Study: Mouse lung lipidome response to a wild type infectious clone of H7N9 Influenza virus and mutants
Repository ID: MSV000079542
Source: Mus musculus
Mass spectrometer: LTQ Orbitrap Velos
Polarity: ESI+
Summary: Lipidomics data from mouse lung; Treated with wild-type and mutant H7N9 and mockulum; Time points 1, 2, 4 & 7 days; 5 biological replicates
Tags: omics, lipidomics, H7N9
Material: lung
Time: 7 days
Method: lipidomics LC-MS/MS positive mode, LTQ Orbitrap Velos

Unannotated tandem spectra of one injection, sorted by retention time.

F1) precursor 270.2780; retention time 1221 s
158.093;100 / 252.158;54 / 253.231;31 / 234.223;14 /
235.216;8 / 206.201;4 / 214.072;3 / 270.281;3 /
238.170;3 / 225.267;3 / 196.124;3 / 228.204;2

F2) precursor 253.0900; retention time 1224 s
235.239;100 / 211.025;71 / 194.998;54 / 217.173;26 /
193.117;22 / 207.165;12 / 197.167;10 / 225.147;7 /
179.106;7 / 175.085;7 / 236.048;5 / 111.113;5 /
168.971;4 / 123.116;4 / 137.141;4 / 165.068;4 /
171.114;3 / 155.169;3

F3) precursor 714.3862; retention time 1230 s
613.266;100 / 669.329;79 / 369.181;62 / 557.204;35 /
313.119;15 / 181.025;6 / 283.108;6 / 245.093;3 /
283.262;3

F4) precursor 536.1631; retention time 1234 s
299.060;100 / 281.050;75 / 149.044;68 / 344.975;34 /
415.035;16 / 167.055;16 / 184.072;15 / 221.083;14 /
359.027;13 / 223.063;9 / 225.042;9 / 326.964;9 /
341.017;8 / 104.107;8 / 239.094;6 / 417.855;5 /
147.065;3 / 355.068;3

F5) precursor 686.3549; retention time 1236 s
184.072;100 / 359.027;36 / 361.025;36 / 357.065;25 /
343.015;24 / 225.042;20 / 221.083;19 / 149.044;17 /
341.017;17 / 360.027;16 / 431.087;16 / 355.069;15 /
285.010;11 / 342.015;9 / 239.094;8 / 356.070;7 /
299.056;7 / 487.268;7

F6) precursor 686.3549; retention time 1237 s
431.114;100 / 669.445;62 / 429.180;46 / 430.103;45 /
668.622;25 / 432.152;18 / 357.127;15 / 355.146;14 /
341.040;14 / 343.074;13 / 184.081;13 / 545.480;13 /
546.423;12 / 356.132;11 / 626.679;9 / 641.430;6 /
623.692;6 / 651.312;6

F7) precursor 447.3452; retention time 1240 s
289.063;100 / 431.026;77 / 141.083;73 / 429.283;36 /
307.182;35 / 99.044;16 / 85.082;16 / 387.322;10 /
342.077;8 / 149.041;7 / 402.254;5 / 341.126;4 /
373.393;3 / 384.323;3 / 389.289;3 / 349.239;3 /
293.287;3 / 405.319;3

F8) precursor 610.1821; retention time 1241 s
355.068;100 / 184.072;30 / 285.008;28 / 221.083;26 /
299.061;20 / 149.044;17 / 281.050;13 / 239.094;13 /
400.983;11 / 415.035;8 / 418.994;7 / 344.975;6 /
266.998;6 / 185.076;5 / 167.055;3 / 425.324;3

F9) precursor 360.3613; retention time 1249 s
315.144;100 / 268.307;91 / 342.261;82 / 297.208;45 /
240.230;34 / 343.345;24 / 118.989;19 / 239.161;8 /
325.198;7 / 318.211;7 / 300.892;7 / 344.079;6 /
312.158;5 / 304.276;5 / 197.125;5 / 300.090;4 /
279.091;4 / 272.280;4

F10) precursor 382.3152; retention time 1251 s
103.041;100 / 364.305;56 / 175.055;46 / 337.251;33 /
365.270;16 / 290.172;10 / 322.217;9 / 346.318;7 /
319.090;7 / 323.320;6 / 324.210;5 / 347.243;4 /
222.066;4 / 338.197;4 / 339.153;3 / 334.172;3 /
100.069;3 / 109.116;3

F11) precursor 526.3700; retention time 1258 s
184.072;100 / 104.107;50 / 526.375;48 / 185.076;39 /
186.077;25 / 105.110;17 / 508.364;15 / 199.132;3 /
283.262;2 / 343.311;2

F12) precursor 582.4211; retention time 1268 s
526.220;100 / 524.444;79 / 564.382;37 / 565.436;37 /
519.499;26 / 537.243;23 / 441.401;18 / 283.232;13 /
527.201;10 / 525.290;10 / 522.326;10 / 371.026;8 /
439.350;8 / 433.194;7 / 501.331;6 / 552.358;6 /
573.385;5 / 459.434;4

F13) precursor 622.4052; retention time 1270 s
183.950;100 / 562.334;13 / 604.355;12 / 481.313;10 /
605.473;5 / 578.386;4 / 506.357;4 / 563.262;3 /
559.467;3 / 577.527;2 / 566.339;2 / 519.242;2

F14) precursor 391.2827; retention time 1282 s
279.122;100 / 148.963;81 / 113.062;28 / 167.047;20 /
261.118;17 / 373.382;11 / 71.097;11 / 195.115;5 /
251.159;2 / 177.160;2 / 374.362;2

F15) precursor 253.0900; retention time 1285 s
235.147;100 / 211.020;68 / 194.967;53 / 193.006;17 /
217.261;14 / 175.097;11 / 197.181;10 / 207.125;10 /
123.164;7 / 169.001;5 / 137.127;5 / 179.042;5 /
183.209;4 / 111.036;4 / 155.008;4 / 225.263;3 /
165.083;3 / 212.030;3

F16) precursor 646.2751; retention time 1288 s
602.429;100 / 628.405;96 / 506.376;85 / 225.969;77 /
629.432;52 / 505.396;37 / 305.953;24 / 627.726;21 /
526.452;16 / 288.976;12 / 586.436;12 / 507.473;11 /
603.348;10 / 547.416;10 / 637.300;10 / 587.450;9 /
585.533;8 / 583.508;8

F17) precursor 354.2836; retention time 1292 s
103.062;100 / 175.058;77 / 337.206;40 / 336.349;12 /
309.208;4 / 267.010;2

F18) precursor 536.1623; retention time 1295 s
299.060;100 / 281.050;74 / 149.044;67 / 344.974;34 /
167.054;16 / 417.855;14 / 221.083;13 / 415.035;13 /
359.027;12 / 184.072;10 / 326.964;9 / 223.062;8 /
341.016;8 / 225.041;8 / 239.093;6 / 358.842;5 /
147.065;5 / 104.107;4

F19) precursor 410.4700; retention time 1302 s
216.935;100 / 392.262;38 / 393.220;25 / 365.307;17 /
350.305;10 / 347.203;7 / 369.096;6 / 123.058;6 /
97.066;5 / 352.303;4 / 339.021;4 / 364.676;3 /
305.216;3 / 375.391;3 / 280.220;3 / 165.064;3 /
181.028;3 / 366.187;3

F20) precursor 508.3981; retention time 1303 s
445.287;100 / 463.251;32 / 307.119;23 / 367.283;8 /
508.391;8 / 490.327;8 / 448.238;4 / 305.122;2 /
491.290;2

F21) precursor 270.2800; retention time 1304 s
252.152;100 / 253.138;65 / 158.159;32 / 234.270;15 /
228.253;9 / 210.149;9 / 260.767;9 / 225.122;6 /
253.978;5 / 192.082;5 / 156.091;5 / 235.126;4 /
212.238;4 / 193.192;4 / 214.172;3 / 170.135;3 /
251.121;3 / 166.098;3

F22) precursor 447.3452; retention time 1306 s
289.084;100 / 141.088;74 / 431.150;64 / 429.349;47 /
307.195;43 / 85.088;24 / 387.325;14 / 402.361;13 /
148.969;12 / 403.429;11 / 430.478;8 / 343.152;5 /
384.281;5 / 401.279;4 / 267.297;4 / 383.367;4 /
293.305;3 / 180.876;3

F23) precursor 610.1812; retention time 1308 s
355.068;100 / 285.008;30 / 221.083;28 / 299.060;18 /
149.044;17 / 281.050;16 / 239.094;13 / 184.072;13 /
400.983;11 / 415.035;9 / 418.993;7 / 344.974;6 /
266.998;4 / 100.112;4 / 425.325;4 / 167.055;4 /
225.041;3 / 373.077;2

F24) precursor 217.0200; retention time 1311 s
176.042;100 / 156.922;90 / 173.044;83 / 199.146;82 /
155.185;61 / 157.976;25 / 200.162;19 / 175.061;18 /
189.116;15 / 147.091;14 / 115.120;14 / 109.006;11 /
111.128;9 / 173.891;8 / 146.086;7 / 133.105;7 /
129.039;7 / 181.010;7

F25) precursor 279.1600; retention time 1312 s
205.015;100 / 261.126;43 / 149.002;24 / 243.241;10 /
251.222;7 / 167.039;7 / 237.122;6 / 233.227;5 /
221.180;4 / 219.099;4 / 195.220;3 / 262.127;3 /
223.107;3 / 123.037;3 / 165.069;3 / 121.090;2 /
151.140;2

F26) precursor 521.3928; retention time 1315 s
503.400;100 / 504.344;49 / 476.360;34 / 463.297;14 /
475.563;13 / 458.373;13 / 461.356;12 / 184.089;11 /
283.181;9 / 339.032;8 / 265.061;8 / 447.368;8 /
502.448;7 / 195.064;7 / 485.337;7 / 401.145;6 /
423.319;5 / 421.452;5

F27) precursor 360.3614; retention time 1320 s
315.198;100 / 268.330;66 / 343.298;37 / 342.201;35 /
297.225;35 / 240.195;17 / 269.289;15 / 279.171;13 /
255.232;11 / 325.342;10 / 319.197;9 / 301.063;6 /
157.161;6 / 183.180;6 / 179.104;5 / 121.122;5 /
155.094;5 / 324.178;5

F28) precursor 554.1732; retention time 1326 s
537.449;100 / 536.430;30 / 509.394;24 / 491.432;19 /
371.120;14 / 535.421;13 / 496.401;6 / 473.395;5 /
508.611;4 / 519.260;4 / 490.489;4 / 479.566;3 /
343.245;3 / 494.525;3 / 518.506;3 / 455.543;2 /
469.014;2 / 265.177;2

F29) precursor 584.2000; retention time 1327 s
373.062;100 / 371.075;37 / 372.099;30 / 521.139;18 /
357.123;5 / 222.993;4 / 225.049;2

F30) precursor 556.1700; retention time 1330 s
538.431;100 / 539.433;94 / 373.124;75 / 537.512;33 /
372.078;32 / 511.483;31 / 493.221;30 / 371.184;27 /
311.334;24 / 510.425;19 / 498.354;14 / 297.185;13 /
496.212;13 / 477.499;12 / 289.353;12 / 548.135;10 /
167.182;9 / 521.175;9

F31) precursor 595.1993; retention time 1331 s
577.363;100 / 535.446;32 / 576.614;31 / 537.396;25 /
454.431;19 / 532.517;19 / 578.583;18 / 521.515;16 /
539.338;15 / 579.224;14 / 550.119;13 / 373.012;12 /
559.495;12 / 486.828;10 / 449.446;10 / 488.101;10 /
497.659;10 / 531.226;10

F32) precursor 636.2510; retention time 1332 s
371.118;100 / 618.523;50 / 617.683;38 / 591.552;27 /
519.266;22 / 619.511;20 / 451.437;20 / 184.004;15 /
353.262;13 / 524.439;13 / 576.401;9 / 577.447;8 /
578.483;8 / 573.567;7 / 495.475;7 / 579.352;6 /
580.376;6 / 536.551;6

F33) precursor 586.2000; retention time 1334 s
375.051;100 / 373.047;93 / 374.073;53 / 523.110;28 /
372.073;19 / 371.052;11 / 359.098;6 / 357.116;6 /
540.922;4 / 358.085;3 / 224.979;3 / 521.964;3 /
375.828;3 / 224.083;2 / 449.161;2 / 226.055;2 /
568.367;2

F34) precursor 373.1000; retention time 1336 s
287.005;100 / 357.066;75 / 285.008;25 / 268.994;16 /
286.009;16 / 301.058;7 / 283.047;5 / 283.263;4 /
270.973;4 / 149.044;3 / 110.049;2 / 341.035;2

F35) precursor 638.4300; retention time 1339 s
100.112;100 / 582.243;42 / 526.179;10 / 581.243;7 /
101.115;7 / 184.072;6 / 525.178;5 / 453.351;2

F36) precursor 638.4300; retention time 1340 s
582.241;100 / 581.274;19 / 620.446;16 / 593.491;15 /
497.393;11 / 575.477;10 / 453.347;10 / 373.114;7 /
621.283;5 / 371.081;5 / 583.165;5 / 526.222;4 /
580.655;3 / 619.518;3 / 372.124;3 / 184.013;3 /
525.272;2 / 521.311;2

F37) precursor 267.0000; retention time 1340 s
266.998;100 / 250.967;3 / 251.975;1

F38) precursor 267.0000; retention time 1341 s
249.150;100 / 248.150;25 / 211.157;20 / 231.207;12 /
221.146;11 / 169.066;11 / 239.276;11 / 123.059;10 /
207.117;9 / 250.063;7 / 153.159;6 / 225.079;6 /
203.115;6 / 209.117;5 / 179.115;5 / 251.079;5 /
137.059;5 / 193.103;4

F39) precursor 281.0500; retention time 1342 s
263.161;100 / 245.145;18 / 221.150;14 / 235.206;12 /
264.157;7 / 239.135;7 / 223.093;7 / 207.168;6 /
123.069;5 / 155.115;5 / 225.075;5 / 137.048;5 /
165.029;4 / 197.146;4 / 262.203;4 / 125.169;4 /
253.234;4 / 193.094;3

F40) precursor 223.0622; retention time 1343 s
207.022;100 / 177.022;13 / 205.123;11 / 209.023;3 /
163.182;3

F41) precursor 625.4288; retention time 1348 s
607.401;100 / 440.374;57 / 608.224;57 / 219.061;49 /
567.416;26 / 562.469;25 / 580.486;24 / 606.782;21 /
437.448;20 / 370.141;19 / 616.497;18 / 565.380;17 /
339.346;17 / 544.557;16 / 484.394;16 / 296.089;15 /
221.015;15 / 222.049;15

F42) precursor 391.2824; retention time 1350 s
279.080;100 / 148.953;91 / 113.125;30 / 166.946;22 /
261.076;16 / 71.106;13 / 373.290;10 / 374.241;4 /
280.020;2 / 346.250;2

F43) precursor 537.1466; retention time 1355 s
419.851;100 / 300.061;90 / 478.863;85 / 149.044;82 /
282.051;72 / 281.050;67 / 299.061;64 / 416.035;54 /
322.913;41 / 304.903;31 / 360.838;28 / 344.975;19 /
415.037;18 / 360.028;17 / 150.043;16 / 342.017;13 /
453.857;12 / 221.084;12

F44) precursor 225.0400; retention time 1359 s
208.964;100 / 207.096;46 / 182.962;16 / 179.142;10 /
189.142;6 / 165.133;6 / 197.162;4 / 123.123;4 /
140.996;3 / 137.109;3 / 110.913;2 / 161.189;2 /
167.052;2

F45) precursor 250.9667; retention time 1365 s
233.146;100 / 174.968;23 / 215.126;18 / 193.113;15 /
209.080;14 / 191.169;13 / 205.151;10 / 117.155;7 /
207.074;7 / 123.080;7 / 153.174;7 / 187.132;6 /
234.238;6 / 167.141;6 / 137.110;6 / 177.120;6 /
209.859;5 / 109.109;5

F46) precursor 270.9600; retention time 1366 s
158.153;100 / 252.231;24 / 159.156;10 / 253.233;4 /
116.107;3 / 254.110;3 / 253.156;3 / 128.063;2

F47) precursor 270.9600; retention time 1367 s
159.093;100 / 253.113;50 / 211.032;20 / 252.245;20 /
158.173;19 / 225.140;12 / 254.227;11 / 235.111;10 /
197.135;6 / 229.119;6 / 213.191;5 / 211.995;4 /
243.173;4 / 229.984;4 / 187.125;4 / 193.100;4 /
236.247;3 / 202.921;3

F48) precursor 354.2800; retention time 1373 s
103.044;100 / 175.022;81 / 337.216;35 / 266.913;28 /
336.307;12 / 309.254;3 / 285.021;2

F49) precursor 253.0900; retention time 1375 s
235.177;100 / 210.916;49 / 195.021;44 / 217.131;13 /
207.218;11 / 193.109;10 / 169.047;6 / 197.151;5 /
155.078;4 / 225.200;4 / 123.142;4 / 236.133;3 /
111.138;3 / 151.060;3 / 165.125;3 / 133.113;2 /
97.135;2

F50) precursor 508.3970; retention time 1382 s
445.285;100 / 307.142;40 / 463.308;38 / 490.376;9 /
289.100;5 / 508.394;4 / 491.283;3 / 444.056;3 /
421.307;2

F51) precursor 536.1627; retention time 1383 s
299.060;100 / 281.050;78 / 149.044;65 / 344.975;34 /
415.035;18 / 359.027;14 / 167.055;14 / 221.084;12 /
223.062;10 / 341.016;9 / 326.964;8 / 225.042;8 /
239.094;6 / 417.856;5 / 147.065;4 / 283.029;3 /
100.112;3 / 355.068;2

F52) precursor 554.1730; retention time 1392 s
509.437;100 / 491.523;68 / 537.461;65 / 536.444;56 /
535.455;37 / 510.499;33 / 473.530;28 / 508.539;14 /
495.698;13 / 449.318;11 / 455.402;10 / 494.250;9 /
283.339;9 / 322.205;8 / 466.392;7 / 496.544;7 /
451.311;7 / 463.543;7

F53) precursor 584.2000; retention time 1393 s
373.126;100 / 521.193;36 / 371.120;32 / 372.116;26 /
567.580;18 / 566.532;9 / 503.414;8 / 539.428;7 /
311.320;7 / 357.169;7 / 538.756;5 / 524.382;4 /
565.517;4 / 229.130;3 / 449.283;3 / 223.107;3 /
526.390;3 / 225.100;2

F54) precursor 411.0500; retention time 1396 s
217.017;100 / 327.076;5 / 369.124;5

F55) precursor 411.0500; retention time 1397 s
216.959;100 / 393.281;10 / 392.305;3 / 351.348;2

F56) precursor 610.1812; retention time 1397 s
355.068;100 / 285.008;33 / 221.083;30 / 299.060;20 /
149.044;18 / 281.050;16 / 239.094;14 / 400.983;12 /
415.035;9 / 418.993;8 / 266.998;6 / 184.072;5 /
344.975;5 / 167.055;4 / 100.112;3 / 425.324;3 /
225.041;2 / 268.978;2

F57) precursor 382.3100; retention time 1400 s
103.042;100 / 364.318;80 / 174.973;77 / 337.311;46 /
322.174;41 / 341.202;34 / 365.235;33 / 346.316;13 /
326.275;13 / 323.205;13 / 347.338;9 / 270.093;8 /
336.380;7 / 269.148;6 / 325.181;5 / 319.250;5 /
327.142;5 / 324.172;4

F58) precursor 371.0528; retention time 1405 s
355.072;100 / 329.015;89 / 259.140;27 / 195.027;25 /
353.103;23 / 311.117;17 / 295.002;13 / 147.043;9 /
128.988;8 / 241.227;7 / 313.145;5 / 325.283;4 /
354.321;4 / 355.845;4 / 253.024;3 / 310.380;3 /
326.221;3 / 352.389;3

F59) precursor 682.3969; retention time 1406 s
637.340;100 / 581.278;49 / 353.186;30 / 525.216;7

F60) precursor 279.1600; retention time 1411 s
205.028;100 / 261.271;48 / 148.958;25 / 243.224;11 /
167.025;9 / 262.249;6 / 223.153;5 / 181.179;4 /
219.245;4 / 177.129;4 / 209.141;3 / 237.095;3 /
179.148;3 / 233.219;3 / 155.159;3 / 221.141;2 /
163.122;2 / 205.931;2

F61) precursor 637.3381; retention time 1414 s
353.186;100 / 581.282;87 / 637.340;84 / 525.220;27 /
165.030;17 / 297.124;15 / 581.199;9 / 241.061;8 /
525.153;6 / 393.085;4 / 229.098;3 / 239.082;3 /
469.156;2

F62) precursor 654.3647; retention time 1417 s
637.430;100 / 636.443;34 / 591.515;20 / 469.406;18 /
609.551;10 / 567.433;7 / 573.556;7 / 555.559;6 /
638.367;6 / 618.749;6 / 596.602;5 / 594.650;5 /
538.461;4 / 341.330;4 / 563.033;3 / 610.493;3 /
342.396;3 / 598.425;3

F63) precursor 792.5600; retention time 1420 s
607.603;100 / 606.593;16 / 605.637;16 / 774.641;12 /
651.583;12 / 792.553;8 / 783.769;6 / 657.456;2

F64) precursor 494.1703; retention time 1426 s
449.399;100 / 476.428;63 / 431.361;21 / 184.057;15 /
450.436;10 / 307.297;10 / 293.114;10 / 475.425;9 /
458.353;8 / 445.137;8 / 477.420;8 / 434.421;7 /
435.320;7 / 459.430;5 / 430.677;4 / 389.192;3 /
290.323;3 / 452.222;3

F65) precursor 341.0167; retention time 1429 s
341.017;100 / 324.986;37 / 281.247;1 / 109.101;1 /
91.057;1 / 95.085;1

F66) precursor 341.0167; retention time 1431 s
324.910;100 / 323.330;79 / 281.239;46 / 326.070;40 /
299.280;24 / 267.316;21 / 285.237;20 / 309.379;18 /
295.285;13 / 209.152;12 / 305.264;11 / 253.139;11 /
123.142;9 / 183.233;8 / 280.272;7 / 283.035;7 /
137.140;6 / 282.315;6

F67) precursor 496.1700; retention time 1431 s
478.364;100 / 479.415;20 / 184.071;18 / 451.365;17 /
433.373;10 / 355.390;7 / 477.532;7 / 104.120;6 /
435.222;4 / 415.390;3 / 461.362;3 / 436.396;3

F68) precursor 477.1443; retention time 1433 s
459.395;100 / 460.366;68 / 458.425;24 / 417.422;22 /
341.330;19 / 403.223;18 / 441.305;16 / 414.458;14 /
421.364;9 / 469.037;9 / 413.657;8 / 224.991;8 /
419.403;7 / 431.378;7 / 193.222;6 / 435.318;6 /
293.198;6 / 327.207;5

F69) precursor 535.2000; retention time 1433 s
476.868;100 / 417.855;56 / 320.918;20 / 475.869;17 /
434.858;13 / 358.841;12 / 322.915;12 / 302.909;12 /
451.858;11 / 433.849;8 / 493.872;7 / 304.903;6 /
100.112;5 / 157.036;4 / 427.351;4 / 101.116;4 /
514.600;4 / 354.792;4

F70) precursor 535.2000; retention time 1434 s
517.421;100 / 516.765;30 / 477.148;25 / 475.227;21 /
518.413;21 / 475.912;18 / 417.901;16 / 489.362;11 /
490.437;11 / 405.303;10 / 341.070;9 / 255.148;9 /
461.157;7 / 505.967;7 / 447.468;6 / 387.213;6 /
446.361;6 / 343.147;6

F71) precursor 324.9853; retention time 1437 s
307.335;100 / 265.198;21 / 306.342;18 / 279.338;17 /
289.242;13 / 267.217;10 / 283.297;10 / 280.242;8 /
293.114;8 / 137.120;8 / 211.129;8 / 249.134;7 /
151.143;7 / 207.201;6 / 269.266;6 / 111.146;5 /
290.152;5 / 177.178;5

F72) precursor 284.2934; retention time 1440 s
266.189;100 / 239.126;66 / 267.110;46 / 248.189;14 /
249.086;13 / 226.226;11 / 242.255;11 / 256.267;9 /
166.193;9 / 223.076;8 / 202.124;7 / 225.103;6 /
197.124;4 / 142.051;4 / 211.120;4 / 136.153;4 /
172.067;3 / 189.245;3

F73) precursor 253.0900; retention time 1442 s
235.222;100 / 210.988;58 / 194.978;39 / 217.170;18 /
192.964;16 / 207.207;16 / 197.068;8 / 168.913;5 /
177.143;5 / 175.128;4 / 141.068;4 / 236.234;4 /
210.258;4 / 155.164;4 / 161.088;3 / 225.141;3 /
179.114;3 / 127.119;3

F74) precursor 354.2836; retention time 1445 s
103.067;100 / 175.027;73 / 337.234;35 / 266.979;7 /
309.291;2
